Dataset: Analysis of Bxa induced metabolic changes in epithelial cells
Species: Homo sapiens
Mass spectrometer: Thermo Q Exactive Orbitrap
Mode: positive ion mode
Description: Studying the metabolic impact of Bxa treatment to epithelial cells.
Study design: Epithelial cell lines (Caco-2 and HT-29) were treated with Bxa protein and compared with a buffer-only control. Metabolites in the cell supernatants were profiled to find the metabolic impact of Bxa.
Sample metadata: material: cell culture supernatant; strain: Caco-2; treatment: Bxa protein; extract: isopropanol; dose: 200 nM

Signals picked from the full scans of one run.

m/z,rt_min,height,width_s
84.044,13.06,2.3e4,321
125.986,13.09,1.8e5,3
182.985,13.12,7.1e4,5
162.076,13.12,6.0e4,3
203.081,13.14,1.3e5,4
125.986,13.15,1.8e5,5
214.096,13.15,1.8e4,6
279.686,13.17,1.9e4,7
203.081,13.20,1.3e5,2
114.091,13.21,2.7e4,266
125.986,13.22,1.7e5,6
203.081,13.22,1.2e5,1
158.027,13.23,1.9e5,30
162.076,13.28,6.5e4,7
182.985,13.28,7.8e4,10
74.096,13.30,9.1e4,18
146.165,13.30,2.1e4,154
113.964,13.30,5.9e4,88
162.076,13.31,6.1e4,2
125.986,13.32,1.8e5,3
144.982,13.32,7.1e4,28
214.083,13.34,1.8e4,8
182.985,13.34,7.6e4,4
195.123,13.34,3.9e4,184
125.986,13.36,1.7e5,3
158.027,13.37,1.8e5,9
125.986,13.42,1.7e5,2
214.084,13.42,1.8e4,7
163.133,13.42,1.9e5,3
203.081,13.43,1.4e5,14
182.985,13.43,7.7e4,10
163.133,13.44,1.8e5,3
214.096,13.46,2.0e4,16
158.027,13.47,1.8e5,6
162.076,13.48,6.9e4,13
125.986,13.50,1.8e5,3
158.027,13.51,1.8e5,7
163.133,13.52,1.8e5,3
132.102,13.53,1.1e5,45
126.055,13.54,2.8e4,319
